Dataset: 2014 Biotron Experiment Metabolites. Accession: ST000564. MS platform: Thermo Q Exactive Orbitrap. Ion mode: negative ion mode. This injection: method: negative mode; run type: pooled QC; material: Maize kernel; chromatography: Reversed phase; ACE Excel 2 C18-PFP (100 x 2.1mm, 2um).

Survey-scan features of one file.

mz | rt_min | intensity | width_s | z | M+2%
179.0360 | 0.05 | 1.0e5 | 2 | - | -
208.0626 | 0.05 | 3.7e4 | 2 | - | -
192.0439 | 0.05 | 3.6e4 | 2 | - | -
167.0360 | 0.05 | 3.0e5 | 2 | - | -
121.0282 | 0.05 | 2.7e5 | 3 | - | -
206.0469 | 0.05 | 5.0e4 | 2 | - | -
103.0062 | 0.05 | 3.4e4 | 2 | - | -
154.0280 | 0.06 | 3.9e5 | 3 | 1 | -
157.0516 | 0.06 | 3.8e5 | 3 | - | -
140.0121 | 0.06 | 2.8e5 | 4 | - | -
91.0062 | 0.06 | 5.0e4 | 3 | - | -
169.0364 | 0.06 | 5.0e5 | 2 | - | -
111.0199 | 0.06 | 5.0e5 | 2 | - | -
133.0520 | 0.06 | 5.0e5 | 1 | - | -
194.0324 | 0.06 | 4.8e5 | 1 | - | -
168.0315 | 0.06 | 4.8e5 | 1 | - | -
186.0419 | 0.06 | 4.8e5 | 1 | - | -
152.0108 | 0.06 | 4.5e5 | 1 | - | -
121.0043 | 0.06 | 4.3e5 | 6 | - | -
173.0466 | 0.06 | 4.1e5 | 1 | - | -
124.0516 | 0.06 | 3.8e5 | 1 | - | -
206.0319 | 0.06 | 3.6e5 | 2 | - | -
110.0471 | 0.06 | 3.5e5 | 1 | - | -
146.0360 | 0.06 | 3.4e5 | 2 | - | -
181.0371 | 0.06 | 3.3e5 | 1 | - | -
148.0517 | 0.06 | 3.2e5 | 1 | - | -
172.0630 | 0.06 | 3.2e5 | 1 | - | -
162.0308 | 0.06 | 3.1e5 | 2 | - | -
163.0625 | 0.06 | 2.9e5 | 1 | - | -
197.0578 | 0.06 | 2.8e5 | 1 | - | -
198.0422 | 0.06 | 2.5e5 | 1 | - | -
148.0629 | 0.06 | 2.5e5 | 1 | - | -
200.0578 | 0.06 | 2.4e5 | 1 | - | -
95.0247 | 0.06 | 2.4e5 | 2 | - | -
148.0150 | 0.06 | 2.3e5 | 1 | - | -
125.0357 | 0.06 | 2.0e5 | 1 | - | -
187.0623 | 0.06 | 1.9e5 | 1 | - | -
139.0155 | 0.06 | 1.7e5 | 1 | - | -
115.0136 | 0.06 | 1.5e5 | 3 | - | -
109.0405 | 0.07 | 4.5e5 | 1 | - | -
99.9255 | 0.07 | 1.7e5 | 1 | - | -
97.0404 | 0.07 | 4.2e4 | 4 | - | -
109.9859 | 0.08 | 1.6e5 | 1 | - | -
185.9334 | 0.08 | 3.7e5 | 2 | - | -
99.9489 | 0.08 | 2.5e5 | 2 | - | -
240.9110 | 0.08 | 1.4e5 | 2 | - | -
148.9187 | 0.08 | 1.3e5 | 1 | - | -
142.9401 | 0.08 | 4.8e4 | 2 | - | -
326.9027 | 0.09 | 4.6e5 | 4 | 1 | 13
320.8858 | 0.09 | 4.3e5 | 2 | - | -
255.9164 | 0.09 | 4.1e5 | 2 | 1 | 20
186.9321 | 0.09 | 3.1e5 | 1 | - | -
394.8907 | 0.09 | 2.6e5 | 5 | - | -
181.9295 | 0.09 | 2.5e5 | 1 | - | -
193.8946 | 0.09 | 2.0e5 | 1 | - | -
177.8999 | 0.09 | 1.9e5 | 2 | - | -
317.8866 | 0.09 | 1.8e5 | 1 | 1 | -
388.8740 | 0.09 | 1.7e5 | 2 | - | -
196.8941 | 0.09 | 1.7e5 | 3 | - | -
182.8964 | 0.09 | 1.7e5 | 3 | - | -
142.9421 | 0.09 | 1.6e5 | 1 | - | -
264.8811 | 0.09 | 1.3e5 | 2 | - | -
194.9241 | 0.09 | 1.1e5 | 2 | - | -
323.9031 | 0.09 | 1.0e5 | 2 | 1 | -
138.9068 | 0.09 | 8.9e4 | 2 | - | -
191.9286 | 0.09 | 7.8e4 | 1 | - | -
207.9311 | 0.09 | 7.7e4 | 34 | - | -
260.9156 | 0.09 | 6.8e4 | 2 | - | -
408.8235 | 0.09 | 5.9e4 | 1 | - | -
115.0399 | 0.09 | 5.0e4 | 18 | - | -
322.8866 | 0.09 | 4.8e4 | 1 | - | -
178.9042 | 0.09 | 4.5e4 | 2 | - | -
254.9184 | 0.09 | 4.1e4 | 1 | - | -
188.9243 | 0.09 | 3.4e4 | 1 | - | -
262.9111 | 0.09 | 3.4e4 | 2 | - | -
231.9312 | 0.09 | 2.4e5 | 3 | - | -
114.0195 | 0.09 | 2.0e5 | 12 | - | -
124.0039 | 0.09 | 1.4e5 | 6 | - | -
170.8708 | 0.09 | 1.3e5 | 3 | - | -
126.8810 | 0.09 | 8.2e4 | 2 | - | -
172.8677 | 0.09 | 7.6e4 | 3 | - | -
362.8747 | 0.09 | 6.2e4 | 4 | - | -
332.8697 | 0.09 | 6.2e4 | 4 | - | -
456.8610 | 0.09 | 6.0e4 | 3 | - | -
111.0086 | 0.09 | 5.9e4 | 13 | - | -
248.8867 | 0.09 | 5.6e4 | 7 | - | -
167.8710 | 0.09 | 5.1e4 | 3 | - | -
196.8848 | 0.09 | 4.7e4 | 2 | - | -
462.8779 | 0.09 | 4.6e4 | 5 | - | -
135.0452 | 0.09 | 4.3e4 | 5 | - | -
344.8660 | 0.09 | 3.9e4 | 2 | - | -
128.8780 | 0.09 | 3.4e4 | 3 | - | -
117.0458 | 0.10 | 3.0e5 | 7 | 1 | -
132.8677 | 0.10 | 1.5e5 | 35 | - | -
112.0039 | 0.10 | 1.4e5 | 23 | - | -
162.9824 | 0.10 | 6.4e4 | 36 | - | -
113.9807 | 0.10 | 5.4e4 | 6 | - | -
122.0247 | 0.10 | 5.3e4 | 18 | - | -
316.8743 | 0.10 | 3.8e4 | 13 | - | -
125.0243 | 0.10 | 3.5e4 | 14 | - | -
